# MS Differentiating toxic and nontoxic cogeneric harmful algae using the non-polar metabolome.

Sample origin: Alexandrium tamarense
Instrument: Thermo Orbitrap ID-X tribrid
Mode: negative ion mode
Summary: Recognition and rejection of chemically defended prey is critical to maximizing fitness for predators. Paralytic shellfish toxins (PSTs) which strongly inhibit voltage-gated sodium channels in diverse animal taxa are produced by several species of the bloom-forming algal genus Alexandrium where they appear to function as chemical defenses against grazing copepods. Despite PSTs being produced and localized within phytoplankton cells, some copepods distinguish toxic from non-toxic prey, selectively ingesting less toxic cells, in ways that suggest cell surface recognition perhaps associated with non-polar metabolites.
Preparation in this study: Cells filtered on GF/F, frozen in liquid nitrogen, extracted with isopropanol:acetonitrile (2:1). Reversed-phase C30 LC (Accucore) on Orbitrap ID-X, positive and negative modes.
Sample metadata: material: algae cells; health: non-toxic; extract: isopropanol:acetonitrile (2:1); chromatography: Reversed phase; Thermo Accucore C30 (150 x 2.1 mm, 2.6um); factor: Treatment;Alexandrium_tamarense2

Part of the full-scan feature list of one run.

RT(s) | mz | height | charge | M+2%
194 | 788.486 | 3.0e5 | - | -
195 | 931.564 | 2.9e5 | 1 | 25
195 | 731.558 | 2.6e5 | 1 | -
195 | 828.548 | 2.4e5 | 1 | -
195 | 739.479 | 2.2e5 | - | -
195 | 856.563 | 1.2e5 | - | -
196 | 1034.526 | 2.0e5 | 1 | -
196 | 751.467 | 1.7e5 | 1 | -
196 | 1739.124 | 1.1e5 | 1 | -
196 | 1000.556 | 1.1e5 | - | -
196 | 791.487 | 5.5e5 | 1 | 12
196 | 691.455 | 4.0e5 | 1 | -
197 | 833.553 | 2.4e5 | - | -
198 | 1639.093 | 3.9e5 | 1 | 73
198 | 806.535 | 3.2e5 | 1 | 45
198 | 772.491 | 2.2e5 | - | -
198 | 688.474 | 1.7e5 | - | -
198 | 1422.993 | 2.7e5 | 1 | 56
198 | 609.427 | 1.5e5 | 1 | -
198 | 756.542 | 1.5e5 | - | -
198 | 857.498 | 1.1e5 | 1 | -
199 | 651.426 | 6.2e5 | 1 | -
199 | 718.511 | 4.2e5 | 1 | -
199 | 753.471 | 3.3e5 | 1 | 38
199 | 649.468 | 2.4e5 | 1 | -
199 | 687.480 | 1.5e5 | - | -
199 | 688.462 | 1.3e5 | - | -
199 | 705.471 | 1.1e5 | - | -
199 | 789.483 | 6.1e5 | 1 | -
199 | 935.514 | 3.5e5 | 1 | -
199 | 831.538 | 2.6e5 | 1 | -
199 | 715.479 | 2.2e5 | - | -
199 | 723.484 | 2.0e5 | 1 | -
199 | 579.499 | 1.7e5 | 1 | -
199 | 563.504 | 1.4e5 | - | -
199 | 744.459 | 1.3e5 | - | -
199 | 706.511 | 1.3e5 | - | -
199 | 934.627 | 1.2e5 | 1 | -
200 | 779.487 | 4.8e5 | 1 | -
200 | 760.558 | 3.0e5 | 1 | -
200 | 694.437 | 2.9e5 | - | -
200 | 607.530 | 2.7e5 | 1 | -
200 | 634.505 | 2.7e5 | 1 | -
200 | 745.467 | 1.8e5 | 1 | -
200 | 729.471 | 1.6e5 | 1 | -
200 | 741.471 | 1.5e5 | - | -
200 | 455.014 | 1.4e5 | - | -
200 | 355.321 | 1.3e5 | - | -
200 | 765.404 | 1.2e5 | - | -
200 | 423.384 | 1.1e5 | - | -
200 | 738.449 | 1.1e5 | - | -
200 | 226.995 | 1.1e5 | - | -
200 | 985.519 | 6.3e5 | 1 | 27
200 | 748.498 | 4.3e5 | 1 | -
200 | 581.515 | 3.7e5 | 1 | -
200 | 493.427 | 2.1e5 | 1 | -
200 | 841.511 | 2.0e5 | - | -
200 | 933.539 | 1.8e5 | 1 | -
200 | 714.472 | 1.7e5 | - | -
200 | 848.589 | 1.1e5 | 1 | -
201 | 670.482 | 3.4e5 | 1 | 29
201 | 710.558 | 2.2e5 | 1 | -
201 | 890.600 | 2.2e5 | 1 | -
201 | 911.514 | 2.1e5 | 1 | -
201 | 293.176 | 1.9e5 | - | -
201 | 794.488 | 1.6e5 | - | -
201 | 637.541 | 1.4e5 | 1 | -
201 | 688.492 | 1.4e5 | - | -
201 | 1007.595 | 1.4e5 | 1 | 90
201 | 679.588 | 1.3e5 | - | -
201 | 1307.700 | 1.3e5 | - | -
201 | 818.497 | 1.3e5 | - | -
201 | 716.482 | 1.2e5 | - | -
201 | 835.483 | 1.1e5 | - | -
201 | 605.551 | 1.1e5 | - | -
201 | 815.499 | 5.6e5 | 1 | -
201 | 955.564 | 4.9e5 | 1 | 22
201 | 1001.513 | 4.3e5 | 1 | 32
201 | 781.457 | 2.7e5 | 1 | -
201 | 727.515 | 2.0e5 | - | -
201 | 664.479 | 1.2e5 | - | -
201 | 833.498 | 1.1e5 | - | -
202 | 657.450 | 1.6e5 | 1 | -
202 | 1085.690 | 1.3e5 | 1 | -
203 | 819.538 | 5.7e5 | 1 | -
203 | 625.422 | 3.1e5 | 1 | -
203 | 1063.888 | 1.7e5 | 1 | -
203 | 858.574 | 1.6e5 | 1 | -
203 | 755.487 | 1.5e5 | 1 | -
203 | 591.535 | 1.3e5 | - | -
203 | 656.418 | 1.2e5 | - | -
203 | 984.839 | 5.0e5 | 1 | 18
203 | 817.511 | 3.2e5 | - | -
203 | 981.580 | 2.5e5 | 1 | -
203 | 855.488 | 2.2e5 | 1 | -
203 | 1095.632 | 1.6e5 | 1 | -
203 | 355.019 | 1.3e5 | - | -
203 | 373.010 | 1.3e5 | - | -
203 | 192.989 | 1.2e5 | - | -
203 | 345.104 | 1.2e5 | - | -
204 | 652.479 | 4.4e5 | 1 | -
204 | 686.477 | 4.3e5 | 1 | -
204 | 725.500 | 3.5e5 | 1 | -
204 | 159.975 | 2.6e5 | - | -
204 | 589.520 | 1.2e5 | - | -
204 | 949.535 | 4.5e5 | 1 | 14
204 | 827.786 | 3.4e5 | 1 | 39
204 | 623.435 | 3.1e5 | 1 | -
204 | 509.395 | 2.3e5 | 1 | -
204 | 651.557 | 1.6e5 | - | -
204 | 847.569 | 1.4e5 | - | -
204 | 156.981 | 1.3e5 | - | -
204 | 800.454 | 1.3e5 | - | -
204 | 911.540 | 1.2e5 | - | -
204 | 1566.966 | 1.2e5 | - | -
204 | 871.520 | 1.2e5 | - | -
204 | 1012.606 | 1.1e5 | 1 | -
205 | 773.500 | 5.0e5 | 1 | 15
205 | 842.579 | 3.1e5 | 1 | 23
205 | 458.397 | 2.2e5 | - | -
205 | 609.473 | 1.6e5 | - | -
205 | 676.448 | 1.3e5 | - | -
205 | 792.563 | 1.3e5 | - | -
205 | 291.008 | 1.2e5 | - | -
205 | 835.540 | 1.1e5 | - | -
205 | 423.007 | 1.1e5 | - | -
205 | 693.604 | 1.1e5 | - | -
205 | 744.482 | 4.2e5 | 1 | -
205 | 595.530 | 4.1e5 | 1 | -
205 | 1010.854 | 3.9e5 | 1 | -
205 | 533.389 | 1.8e5 | - | -
205 | 791.543 | 1.6e5 | 1 | -
205 | 670.401 | 1.1e5 | - | -
206 | 664.516 | 6.1e5 | 1 | -
206 | 565.520 | 5.3e5 | 1 | -
206 | 878.600 | 4.2e5 | 1 | -
206 | 602.446 | 3.5e5 | - | -
206 | 621.546 | 2.8e5 | 1 | -
206 | 467.411 | 2.7e5 | - | -
206 | 933.502 | 2.5e5 | 1 | -
206 | 683.420 | 2.2e5 | 1 | -
206 | 627.484 | 1.7e5 | 1 | -
206 | 437.400 | 1.3e5 | - | -
206 | 323.013 | 1.3e5 | - | -
206 | 903.887 | 1.2e5 | - | -
206 | 583.413 | 1.1e5 | - | -
206 | 699.484 | 1.1e5 | - | -
206 | 818.579 | 6.5e5 | 1 | 23
206 | 680.430 | 5.0e5 | 1 | 26
206 | 579.535 | 4.6e5 | 1 | -
206 | 453.395 | 3.9e5 | 1 | -
206 | 677.500 | 2.3e5 | 1 | -
206 | 170.833 | 1.9e5 | - | -
206 | 868.595 | 1.8e5 | 1 | -
206 | 509.495 | 1.7e5 | 1 | -
206 | 888.570 | 1.6e5 | - | -
206 | 634.424 | 1.6e5 | 1 | -
206 | 197.808 | 1.4e5 | - | -
206 | 1079.287 | 1.3e5 | - | -
206 | 168.836 | 1.2e5 | - | -
207 | 869.542 | 5.7e5 | 1 | 16
207 | 577.520 | 5.2e5 | 1 | -
207 | 743.487 | 3.8e5 | 1 | 43
207 | 697.449 | 3.3e5 | 1 | -
207 | 675.484 | 2.9e5 | 1 | -
207 | 609.546 | 2.5e5 | 1 | -
207 | 792.527 | 2.3e5 | 1 | -
207 | 769.562 | 2.2e5 | 1 | -
207 | 635.562 | 1.8e5 | 1 | -
207 | 1011.603 | 1.4e5 | - | -
207 | 195.811 | 1.3e5 | - | -
207 | 649.577 | 1.1e5 | - | -
208 | 813.516 | 3.6e5 | 1 | -
208 | 686.500 | 2.5e5 | - | -
208 | 493.427 | 2.5e5 | - | -
208 | 1015.529 | 2.2e5 | 1 | -
208 | 637.468 | 1.2e5 | - | -
208 | 822.537 | 1.1e5 | - | -
208 | 1632.005 | 4.4e5 | 1 | 64
208 | 173.436 | 1.6e5 | - | -
208 | 677.442 | 1.6e5 | - | -
208 | 1614.028 | 1.2e5 | - | -
209 | 865.409 | 1.9e5 | - | -
209 | 1618.054 | 1.8e5 | 1 | 75
209 | 763.466 | 1.2e5 | - | -
209 | 770.497 | 1.1e5 | - | -
209 | 1145.683 | 3.9e5 | 1 | 34
209 | 759.491 | 1.9e5 | - | -
209 | 771.546 | 1.9e5 | - | -
210 | 813.481 | 2.5e5 | 1 | -
210 | 1553.956 | 1.9e5 | 1 | 58
210 | 1600.044 | 1.5e5 | 1 | -
210 | 868.547 | 1.4e5 | - | -
210 | 831.473 | 1.1e5 | - | -
210 | 730.475 | 5.4e5 | 1 | -
210 | 1602.059 | 3.0e5 | 1 | -
210 | 1632.070 | 1.7e5 | 1 | -
210 | 1437.980 | 1.3e5 | 1 | 88
210 | 813.537 | 1.1e5 | - | -
211 | 173.435 | 2.1e5 | - | -
211 | 721.450 | 1.6e5 | 1 | -
211 | 1513.997 | 1.3e5 | - | -
211 | 867.413 | 1.2e5 | - | -
211 | 866.411 | 1.2e5 | - | -
211 | 849.585 | 5.1e5 | 1 | 26
211 | 999.498 | 4.9e5 | 1 | -
211 | 1366.977 | 4.5e5 | 1 | 25
211 | 640.461 | 3.0e5 | 1 | -
211 | 628.461 | 2.8e5 | 1 | -
211 | 231.932 | 1.5e5 | - | -
211 | 763.501 | 1.3e5 | - | -
211 | 720.504 | 1.2e5 | - | -
211 | 1595.091 | 1.2e5 | 1 | 85
211 | 225.008 | 1.2e5 | - | -
211 | 1679.066 | 1.1e5 | - | -
211 | 1551.065 | 1.1e5 | 1 | -
212 | 877.580 | 2.7e5 | 1 | -
212 | 1386.981 | 2.5e5 | 1 | -
212 | 809.509 | 2.2e5 | 1 | -
212 | 1558.995 | 2.1e5 | 1 | -
212 | 891.530 | 1.4e5 | 1 | -
212 | 780.472 | 1.3e5 | - | -
212 | 620.489 | 2.5e5 | 1 | -
212 | 656.466 | 1.2e5 | - | -
213 | 1625.102 | 2.4e5 | 1 | 58
213 | 794.542 | 2.4e5 | 1 | -
213 | 795.511 | 1.4e5 | - | -
214 | 734.483 | 2.6e5 | 1 | -
214 | 1495.059 | 1.8e5 | 1 | 46
214 | 625.422 | 1.5e5 | 1 | -
214 | 839.532 | 1.5e5 | - | -
214 | 869.542 | 5.1e5 | 1 | 20
214 | 972.604 | 3.0e5 | 1 | -
214 | 894.588 | 2.0e5 | 1 | 26
214 | 1981.266 | 1.3e5 | 1 | 43
214 | 1651.117 | 1.2e5 | 1 | 76
215 | 1634.192 | 4.8e5 | 1 | 67
215 | 1764.234 | 2.5e5 | 1 | 55
215 | 842.561 | 2.5e5 | 1 | -
215 | 1504.150 | 2.0e5 | 1 | 60
215 | 654.477 | 1.5e5 | - | -
215 | 732.490 | 3.3e5 | 1 | -
215 | 951.235 | 3.2e5 | 1 | 44
215 | 766.524 | 1.5e5 | 1 | -
215 | 764.545 | 1.4e5 | 1 | -
216 | 1725.197 | 1.7e5 | 1 | 66
216 | 1595.157 | 1.5e5 | 1 | 63
217 | 158.975 | 3.8e5 | - | -
217 | 691.478 | 2.7e5 | 1 | -
217 | 699.484 | 1.1e5 | - | -
218 | 669.495 | 5.7e5 | 1 | 13
218 | 837.498 | 3.2e5 | 1 | -
218 | 695.510 | 2.0e5 | 1 | -
218 | 653.500 | 1.7e5 | - | -
218 | 759.483 | 1.6e5 | - | -
218 | 653.442 | 1.3e5 | 1 | -
218 | 425.400 | 1.2e5 | - | -
218 | 829.547 | 1.1e5 | - | -
219 | 633.429 | 4.7e5 | 1 | 34
219 | 521.495 | 4.2e5 | 1 | -
219 | 719.511 | 3.8e5 | 1 | -
219 | 804.584 | 3.6e5 | 1 | -
219 | 697.449 | 3.3e5 | 1 | -
219 | 869.558 | 2.8e5 | 1 | -
219 | 905.544 | 2.6e5 | 1 | -
219 | 659.445 | 2.6e5 | 1 | 24
219 | 792.540 | 1.9e5 | - | -
219 | 864.546 | 1.6e5 | - | -
219 | 591.535 | 1.5e5 | - | -
219 | 794.498 | 1.4e5 | - | -
219 | 825.531 | 1.4e5 | 1 | -
219 | 1732.168 | 1.1e5 | 1 | -
219 | 551.469 | 1.1e5 | - | -
219 | 492.342 | 6.4e5 | 1 | 27
219 | 999.498 | 6.3e5 | 1 | 23
219 | 523.511 | 2.0e5 | 1 | -
219 | 696.542 | 1.9e5 | - | -
219 | 231.932 | 1.5e5 | - | -
219 | 789.529 | 1.5e5 | 1 | -
219 | 949.534 | 1.4e5 | 1 | -
219 | 649.468 | 1.4e5 | - | -
219 | 358.994 | 1.2e5 | - | -
220 | 679.458 | 4.6e5 | 1 | -
220 | 986.504 | 4.5e5 | 1 | -
220 | 933.567 | 3.5e5 | 1 | -
220 | 662.500 | 1.9e5 | 1 | -
220 | 1259.701 | 1.8e5 | 1 | 38
220 | 607.530 | 1.4e5 | 1 | -
220 | 433.263 | 1.2e5 | - | -
220 | 537.490 | 4.8e5 | 1 | -
220 | 917.546 | 4.7e5 | 1 | -
220 | 722.469 | 3.3e5 | - | -
220 | 997.519 | 3.2e5 | 1 | -
220 | 1017.577 | 3.0e5 | 1 | -
220 | 293.176 | 2.5e5 | - | -
220 | 712.516 | 2.5e5 | 1 | -
220 | 637.468 | 2.3e5 | 1 | -
220 | 919.558 | 2.2e5 | 1 | -
220 | 861.546 | 1.9e5 | 1 | -
220 | 725.500 | 1.9e5 | 1 | -
220 | 786.530 | 1.5e5 | - | -
220 | 815.532 | 1.1e5 | - | -
220 | 733.485 | 1.1e5 | - | -
220 | 773.500 | 1.0e5 | - | -
221 | 635.562 | 5.4e5 | - | -
221 | 849.585 | 4.8e5 | 1 | 16
221 | 299.099 | 3.5e5 | - | -
221 | 1249.801 | 2.3e5 | 1 | -
221 | 595.530 | 2.1e5 | - | -
221 | 643.494 | 2.0e5 | - | -
221 | 705.371 | 1.9e5 | - | -
221 | 345.104 | 1.8e5 | - | -
221 | 693.604 | 1.8e5 | - | -
221 | 467.422 | 1.2e5 | - | -
221 | 853.563 | 1.1e5 | - | -
221 | 984.679 | 2.9e5 | 1 | -
221 | 897.589 | 2.8e5 | 1 | -
221 | 1093.302 | 2.8e5 | 1 | -
221 | 1045.576 | 1.9e5 | 1 | -
221 | 455.422 | 1.5e5 | - | -
221 | 663.593 | 1.3e5 | 1 | -
221 | 437.023 | 1.2e5 | - | -
221 | 735.465 | 1.1e5 | - | -
222 | 913.498 | 5.6e5 | 1 | 21
222 | 823.569 | 5.3e5 | 1 | -
222 | 811.498 | 2.2e5 | 1 | -
222 | 817.514 | 2.2e5 | 1 | -
222 | 159.975 | 1.7e5 | - | -
222 | 651.557 | 1.3e5 | - | -
222 | 1361.918 | 1.2e5 | 1 | -
222 | 769.526 | 1.1e5 | - | -
222 | 433.012 | 1.1e5 | - | -
222 | 649.614 | 1.1e5 | - | -
222 | 691.588 | 1.1e5 | - | -
222 | 411.221 | 6.1e5 | - | -
222 | 845.542 | 6.1e5 | 1 | -
222 | 693.429 | 4.8e5 | 1 | 39
222 | 847.569 | 4.7e5 | 1 | -
222 | 758.498 | 3.8e5 | 1 | -
222 | 746.469 | 3.0e5 | - | -
222 | 636.565 | 2.9e5 | - | -
222 | 968.684 | 2.3e5 | - | -
222 | 720.448 | 1.8e5 | - | -
222 | 664.516 | 1.8e5 | 1 | -
222 | 719.456 | 1.6e5 | 1 | -
222 | 605.551 | 1.4e5 | - | -
222 | 707.466 | 1.2e5 | 1 | -
222 | 1015.634 | 1.2e5 | 1 | -
222 | 822.561 | 1.1e5 | - | -
223 | 686.477 | 2.1e5 | 1 | -
223 | 749.515 | 1.5e5 | - | -
223 | 863.601 | 1.5e5 | 1 | -
223 | 521.459 | 1.4e5 | - | -
224 | 1239.652 | 5.1e5 | 1 | 23
224 | 686.500 | 4.7e5 | 1 | -
224 | 902.637 | 2.9e5 | 1 | 26
224 | 311.296 | 1.8e5 | - | -
224 | 608.246 | 1.3e5 | - | -
224 | 820.530 | 6.2e5 | 1 | -
224 | 842.579 | 4.1e5 | 1 | -
224 | 695.526 | 3.1e5 | 1 | -
224 | 693.495 | 2.7e5 | - | -
224 | 481.427 | 2.0e5 | - | -
224 | 1234.810 | 1.8e5 | 1 | -
224 | 621.546 | 1.8e5 | - | -
224 | 609.546 | 1.8e5 | - | -
224 | 781.503 | 1.5e5 | 1 | -
224 | 831.472 | 1.4e5 | 1 | -
224 | 790.503 | 1.3e5 | - | -
224 | 1161.636 | 1.1e5 | 1 | -
225 | 789.516 | 3.1e5 | 1 | -
225 | 467.411 | 3.1e5 | 1 | -
225 | 715.500 | 2.9e5 | 1 | -
225 | 816.519 | 2.9e5 | 1 | -
225 | 969.687 | 1.7e5 | - | -
225 | 1139.621 | 1.5e5 | 1 | -
225 | 709.526 | 1.5e5 | - | -
225 | 1233.806 | 1.3e5 | - | -
225 | 887.514 | 1.2e5 | - | -
225 | 405.017 | 1.1e5 | - | -
225 | 507.443 | 2.1e5 | 1 | -
225 | 1009.611 | 1.5e5 | 1 | -
225 | 933.539 | 1.3e5 | - | -
225 | 647.537 | 1.2e5 | - | -
225 | 861.499 | 1.1e5 | 1 | -
226 | 688.516 | 4.4e5 | 1 | -
226 | 693.471 | 3.9e5 | 1 | -
226 | 439.416 | 2.0e5 | 1 | -
226 | 649.577 | 1.7e5 | 1 | -
226 | 794.488 | 1.6e5 | - | -
226 | 355.019 | 1.3e5 | - | -
226 | 679.588 | 1.1e5 | - | -
226 | 1027.583 | 1.1e5 | - | -
226 | 698.468 | 4.1e5 | - | -
226 | 748.498 | 3.8e5 | 1 | -
226 | 1043.561 | 2.6e5 | 1 | -
226 | 970.509 | 2.5e5 | - | -
226 | 765.516 | 2.3e5 | - | -
226 | 859.667 | 2.2e5 | 1 | -
226 | 907.635 | 1.6e5 | - | -
